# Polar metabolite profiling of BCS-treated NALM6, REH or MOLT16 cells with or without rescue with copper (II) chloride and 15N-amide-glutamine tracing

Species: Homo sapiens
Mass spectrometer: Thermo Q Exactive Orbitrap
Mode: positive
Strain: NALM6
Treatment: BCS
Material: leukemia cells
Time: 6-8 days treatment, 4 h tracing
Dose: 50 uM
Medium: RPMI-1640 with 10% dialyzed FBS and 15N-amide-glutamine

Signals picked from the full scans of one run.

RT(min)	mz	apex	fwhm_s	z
3.66	447.346	8.3e4	60	-
3.66	254.084	6.5e4	29	-
3.68	153.066	1.5e5	85	-
3.68	450.920	1.0e5	15	-
3.68	283.078	9.4e4	116	-
3.71	243.097	6.4e5	38	-
3.71	229.064	1.4e5	19	-
3.71	461.206	9.4e4	17	-
3.71	239.053	8.7e4	13	-
3.71	157.170	8.5e4	33	-
3.71	87.623	6.0e4	17	-
3.73	846.898	5.8e5	20	1
3.73	487.005	2.2e5	47	-
3.73	369.001	1.8e5	32	-
3.73	537.193	1.1e5	29	-
3.73	730.535	8.1e4	12	-
3.73	323.086	8.1e4	12	-
3.73	239.078	7.5e4	17	-
3.73	815.630	6.1e4	7	-
3.76	199.984	1.9e5	39	-
3.76	341.096	1.2e5	49	-
3.76	381.019	9.0e4	13	-
3.76	797.582	7.6e4	15	-
3.78	215.066	1.5e5	49	-
3.78	234.097	1.3e5	28	-
3.78	160.061	1.1e5	56	-
3.78	506.256	9.6e4	64	-
3.78	203.062	8.1e4	67	-
3.78	246.060	7.9e4	28	-
3.81	428.949	1.6e5	31	-
3.81	272.087	9.2e4	17	-
3.81	722.506	8.3e4	16	-
3.81	384.294	7.6e4	17	-
3.83	151.087	2.6e5	61	-
3.83	216.106	1.7e5	32	-
3.83	255.097	1.7e5	32	-
3.83	306.005	1.1e5	17	-
3.83	245.112	9.1e4	26	-
3.83	242.065	6.1e4	15	-
3.85	342.026	6.2e5	22	1
3.85	359.053	4.4e5	20	-
3.85	324.016	4.4e5	23	-
3.85	231.097	2.5e5	35	-
3.85	257.090	1.7e5	26	-
3.85	111.493	1.3e5	65	-
3.85	257.088	1.0e5	19	-
3.85	190.071	9.4e4	13	-
3.85	211.071	9.3e4	36	-
3.85	227.103	8.9e4	73	-
3.88	230.065	2.8e5	26	-
3.88	214.090	2.3e5	86	-
3.88	154.050	1.7e5	42	-
3.88	204.123	5.8e4	15	-
3.90	445.944	5.5e5	65	-
3.90	150.113	2.0e5	19	-
3.90	767.535	8.1e4	15	-
3.90	345.117	7.3e4	17	-
3.90	258.060	7.2e4	16	-
3.93	445.952	5.7e5	51	-
3.93	104.071	5.0e5	22	-
3.93	252.107	3.6e5	19	-
3.93	445.108	1.9e5	98	-
3.93	200.092	1.2e5	38	-
3.93	205.086	9.9e4	99	-
3.93	719.539	7.1e4	7	-
3.93	161.165	7.1e4	16	-
3.93	771.564	6.1e4	7	-
3.95	449.968	4.1e5	62	1
3.95	270.096	7.6e4	26	-
3.95	90.547	7.2e4	16	-
3.97	843.939	2.7e5	51	-
3.97	72.044	9.4e4	118	-
3.97	522.086	8.7e4	16	-
4.00	90.108	7.8e4	13	-
4.00	308.096	7.4e4	36	-
4.00	288.195	6.6e4	15	-
4.00	792.549	6.1e4	20	-
4.02	83.060	6.7e5	32	-
4.02	139.050	3.5e5	49	-
4.02	449.979	2.2e5	19	-
4.02	213.098	1.5e5	145	-
4.02	242.175	7.7e4	210	-
4.02	182.009	6.0e4	16	-
4.05	411.943	3.1e5	57	-
4.05	157.097	2.8e5	32	-
4.05	155.045	2.0e5	45	-
4.05	173.056	8.1e4	46	-
4.05	194.118	8.0e4	30	-
4.07	403.303	6.4e4	32	-
4.10	257.065	1.7e5	46	-
4.10	206.083	1.3e5	35	-
4.10	257.094	5.8e4	16	-
4.12	412.935	2.2e5	62	-
4.12	146.045	8.8e4	19	-
4.12	445.176	7.2e4	6	-
4.14	90.547	7.7e4	25	-
4.14	153.091	7.7e4	16	-
4.14	461.206	6.7e4	30	-
4.17	130.050	6.5e5	22	-
4.17	162.076	6.2e5	67	-
4.17	88.076	5.1e5	64	-
4.17	85.076	3.8e5	12	-
4.17	98.071	3.5e5	9	-
4.17	259.080	2.9e5	57	-
4.17	137.059	2.4e5	19	-
4.17	258.073	1.9e5	54	-
4.17	294.115	7.8e4	58	-
4.17	396.198	5.8e4	36	-
4.19	112.039	2.3e5	39	-
4.22	124.063	7.8e4	10	-
4.22	157.134	6.5e4	33	-
4.22	384.293	6.0e4	10	-
4.24	125.071	6.5e5	55	1
4.24	303.070	1.7e5	28	-
4.24	199.072	1.2e5	32	-
4.24	414.042	1.1e5	9	-
4.24	315.173	8.0e4	51	-
4.24	350.155	7.9e4	16	-
4.24	403.118	5.9e4	32	-
4.26	844.942	8.6e4	32	-
4.26	257.058	5.9e4	19	-
4.29	180.066	7.6e4	22	-
4.29	103.087	6.8e4	19	-
4.29	258.060	6.0e4	26	-
4.31	217.082	2.6e5	25	-
4.31	84.509	8.2e4	28	-
4.31	268.092	8.1e4	57	-
4.31	307.266	8.0e4	9	-
4.31	279.092	6.4e4	20	-
4.31	167.045	6.1e4	10	-
4.34	148.060	6.2e5	10	-
4.34	281.098	8.5e4	26	-
4.36	259.091	1.3e5	38	-
4.36	396.959	1.3e5	84	-
4.36	210.134	8.6e4	26	-
4.36	243.049	7.4e4	16	-
4.36	283.092	5.8e4	13	-
4.39	241.081	1.1e5	39	-
4.39	201.051	1.0e5	13	-
4.39	446.028	1.0e5	12	-
4.39	355.004	9.5e4	19	-
4.39	725.527	7.2e4	7	-
4.39	362.156	5.9e4	51	-
4.41	286.091	1.7e5	20	-
4.41	203.055	1.4e5	39	-
4.41	335.005	6.9e4	12	-
4.43	156.066	2.4e5	111	-
4.43	114.066	1.1e5	22	-
4.43	536.167	6.1e4	60	-
4.43	283.174	5.8e4	25	-
4.46	113.071	8.4e5	22	-
4.46	413.993	7.3e5	20	-
4.46	122.096	6.1e5	15	-
4.46	241.154	2.4e5	32	-
4.46	129.066	1.6e5	19	-
4.46	127.039	1.4e5	38	-
4.46	128.034	1.3e5	19	-
4.46	90.547	9.0e4	20	-
4.46	184.073	7.3e4	10	-
4.46	129.102	6.4e4	29	-
4.46	394.014	6.3e4	12	-
4.48	446.009	3.1e5	23	-
4.48	537.193	7.4e4	46	-
4.51	140.082	4.2e5	6	-
4.51	101.071	4.1e5	6	-
4.51	137.082	3.8e5	6	-
4.51	112.087	2.9e5	9	-
4.51	151.098	2.8e5	6	-
4.51	154.098	2.6e5	7	-
4.51	278.086	2.1e5	25	-
4.51	297.154	1.9e5	29	-
4.51	126.066	1.4e5	6	-
4.51	328.109	8.4e4	62	-
4.51	103.087	7.2e4	12	-
4.51	218.066	5.8e4	22	-
4.53	245.095	1.4e5	68	-
4.53	347.107	1.0e5	20	-
4.53	281.139	8.7e4	102	-
4.58	491.983	3.3e5	183	-
4.58	158.190	1.2e5	36	-
4.60	146.118	8.4e4	29	-
4.60	403.004	7.9e4	29	-
4.60	307.266	7.4e4	44	-
4.63	89.997	7.9e5	33	-
4.63	576.003	1.9e5	32	-
4.63	190.071	7.8e4	32	-
4.63	193.090	7.2e4	28	-
4.63	770.559	6.6e4	10	-
4.65	158.045	1.9e5	19	-
4.65	362.079	7.7e4	35	-
4.65	194.118	6.4e4	25	-
4.65	230.113	6.2e4	7	-
4.68	201.087	8.3e5	39	1
4.68	157.061	4.0e5	67	-
4.68	180.066	1.3e5	12	-
4.68	90.547	9.3e4	38	-
4.70	144.982	7.7e5	121	-
4.70	414.042	2.4e5	15	-
4.70	130.086	7.1e4	13	-
4.70	229.154	7.1e4	33	-
